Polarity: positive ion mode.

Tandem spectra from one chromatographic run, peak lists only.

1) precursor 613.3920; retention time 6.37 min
mass/charge	relative abundance %
313.283	100
84.084	49
314.285	44
129.105	18
85.088	17
518.771	15
130.097	14
80.054	13
107.091	11
319.297	9
111.096	9
228.237	8
508.042	8
145.101	7

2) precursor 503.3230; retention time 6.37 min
mass/charge	relative abundance %
503.320	100
143.083	17
427.809	11
485.319	11
409.785	11
269.157	10
229.165	7
379.238	7
299.037	7
374.037	6
400.839	6
193.103	6
170.100	5
199.160	5

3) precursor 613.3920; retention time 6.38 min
mass/charge	relative abundance %
84.084	100
313.281	86
186.116	19
517.767	12
129.108	11
518.777	9
239.041	7
85.103	7
189.118	6
105.072	6
95.107	5
414.083	5
98.987	5
483.165	5

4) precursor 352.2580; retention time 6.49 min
mass/charge	relative abundance %
227.891	100
99.065	82
159.120	80
136.997	78
130.077	69
127.103	67
133.110	57
101.042	53
120.083	53
121.099	51
157.107	51
86.102	47
95.046	47
113.078	47

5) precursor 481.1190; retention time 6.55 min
mass/charge	relative abundance %
376.071	100
292.981	29
305.988	20
377.075	17
378.069	16
252.964	9
291.977	7
293.989	7
320.005	7
306.987	6
250.945	5
168.970	4
251.953	4

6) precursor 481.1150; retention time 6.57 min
mass/charge	relative abundance %
376.071	100
292.982	36
293.989	15
305.990	15
377.076	13
252.968	13
291.974	11
334.017	7
378.075	6
378.058	5
250.950	4

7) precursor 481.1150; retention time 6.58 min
mass/charge	relative abundance %
376.069	100
305.990	28
292.982	25
377.070	18
291.976	13
293.986	9
252.962	9
378.068	8
251.953	7
209.117	5
320.007	5
307.986	5
220.988	5
297.061	4

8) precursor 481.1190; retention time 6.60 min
mass/charge	relative abundance %
376.070	100
292.983	35
305.991	23
293.988	17
291.974	14
377.081	13
252.962	11
320.006	8
378.069	8
377.060	8
306.991	6
178.978	6
251.953	5
334.029	5

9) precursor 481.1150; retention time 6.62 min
mass/charge	relative abundance %
376.069	100
292.984	44
305.991	29
377.068	27
378.065	16
161.115	9
333.994	8
334.027	7
320.004	7
306.016	7
199.992	6
251.956	6
291.979	6
389.088	6

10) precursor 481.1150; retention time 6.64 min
mass/charge	relative abundance %
376.069	100
305.995	26
292.987	21
377.074	19
306.994	15
293.992	14
378.070	12
334.023	10
320.001	8
291.974	8
209.121	7
350.081	5
278.203	5
250.948	5

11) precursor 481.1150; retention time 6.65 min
mass/charge	relative abundance %
376.073	100
292.984	27
305.995	27
377.076	20
378.069	20
293.989	18
252.963	14
394.087	11
250.953	10
169.978	10
379.074	10
334.023	9
288.721	7
295.983	7

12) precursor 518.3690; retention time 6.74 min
mass/charge	relative abundance %
518.370	100
137.076	22
195.166	10
475.322	9
500.368	6
120.087	5
201.124	5
147.064	4
84.049	4
215.111	3
476.831	3
199.187	3
376.064	3
268.253	3

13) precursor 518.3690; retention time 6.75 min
mass/charge	relative abundance %
518.369	100
137.075	42
86.097	20
199.182	17
500.356	10
476.817	9
404.358	8
477.334	8
72.084	7
201.127	6
227.109	6
95.090	5
215.120	5
199.114	5

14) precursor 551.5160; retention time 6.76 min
mass/charge	relative abundance %
95.089	100
465.260	79
509.070	65
479.268	60
287.154	57
81.072	50
127.040	50
85.106	48
171.092	46
156.086	43
103.059	41
97.030	40
165.166	38
97.106	36

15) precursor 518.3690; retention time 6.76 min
mass/charge	relative abundance %
518.373	100
137.073	34
86.099	17
404.292	11
102.059	10
305.980	10
253.096	10
216.149	9
199.195	9
170.124	9
283.206	7
201.126	6
130.057	6
300.226	5

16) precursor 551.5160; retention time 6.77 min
mass/charge	relative abundance %
95.086	100
81.076	63
287.160	40
298.102	33
221.127	33
311.288	32
199.116	29
297.223	28
465.274	28
216.104	26
111.041	25
125.067	25
109.106	24
375.212	24

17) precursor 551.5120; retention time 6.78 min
mass/charge	relative abundance %
170.097	100
186.096	75
81.076	62
95.091	58
123.110	53
199.105	51
112.054	47
156.077	41
316.165	41
157.104	34
468.044	30
383.932	29
233.136	28
110.109	26

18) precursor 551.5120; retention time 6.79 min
mass/charge	relative abundance %
465.239	100
271.153	99
465.262	87
81.075	86
199.099	76
95.090	71
536.125	58
118.072	56
452.321	54
227.129	49
155.077	47
168.006	46
445.278	44
83.095	43

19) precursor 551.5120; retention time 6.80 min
mass/charge	relative abundance %
81.075	100
67.057	88
93.075	63
97.102	53
95.088	50
281.089	39
221.145	38
303.144	38
323.214	38
199.097	37
438.295	35
95.051	28
451.246	27
215.101	25

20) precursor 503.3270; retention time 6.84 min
mass/charge	relative abundance %
459.334	100
503.328	37
337.086	22
460.335	17
389.258	9
145.103	7
295.101	6
270.128	6
298.920	5
142.079	5
229.085	5
419.861	4
426.798	4

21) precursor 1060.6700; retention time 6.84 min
mass/charge	relative abundance %
1060.677	100
947.583	6
816.485	5
707.442	4
948.589	3
817.478	2
594.362	2
463.262	2
708.450	2
744.515	1
834.497	1
391.271	1
481.280	1
673.455	1

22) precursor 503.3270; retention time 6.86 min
mass/charge	relative abundance %
459.336	100
389.251	41
127.042	34
121.072	21
442.338	21
460.346	14
460.317	14
217.092	14
399.286	12
464.306	12
378.098	12
185.175	11
234.911	11
236.077	11

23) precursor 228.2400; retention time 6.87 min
mass/charge	relative abundance %
228.239	100
100.081	37
116.112	31
72.045	22
102.096	13
149.090	13
128.069	10
95.092	10
179.093	8
111.096	8
78.005	7
92.064	6
145.152	6
199.062	6

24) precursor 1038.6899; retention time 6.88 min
mass/charge	relative abundance %
354.237	100
245.192	88
441.279	87
328.192	69
449.313	63
342.214	63
199.188	58
227.183	51
485.343	48
467.324	46
685.462	39
336.231	37
580.412	33
86.101	32

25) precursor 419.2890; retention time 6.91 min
mass/charge	relative abundance %
419.286	100
91.058	40
293.142	14
184.958	7
333.179	5
98.036	5
142.068	5
112.053	3
193.092	3
92.063	3
171.070	3
155.075	3
334.188	2
133.099	2

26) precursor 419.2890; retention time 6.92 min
mass/charge	relative abundance %
419.290	100
91.059	18
333.172	6
92.056	5
293.147	5
142.068	3
130.065	2
334.176	2
276.995	2
171.072	2
93.105	2
107.088	2
246.101	1
111.047	1

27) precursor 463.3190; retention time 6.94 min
mass/charge	relative abundance %
463.317	100
156.081	16
237.170	14
337.178	14
145.107	14
127.038	13
107.089	10
91.060	9
131.088	9
133.109	9
183.122	9
147.121	8
93.074	8
105.076	8

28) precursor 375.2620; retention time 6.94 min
mass/charge	relative abundance %
375.259	100
249.116	13
111.045	8
171.081	8
169.096	7
85.073	6
177.184	5
83.089	5
255.030	5
181.114	5
310.998	4
155.098	4
217.133	4
150.098	4

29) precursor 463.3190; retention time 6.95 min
mass/charge	relative abundance %
463.316	100
145.103	23
183.123	22
171.124	17
105.074	15
143.089	14
159.119	14
93.074	13
79.064	11
119.090	9
169.108	9
235.162	9
131.089	9
224.167	8

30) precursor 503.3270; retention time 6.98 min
mass/charge	relative abundance %
503.326	100
389.253	73
459.339	18
266.971	16
459.435	13
296.220	11
388.107	10
418.090	10
292.140	9
463.330	8
245.954	8
485.328	8
309.177	7
105.077	7
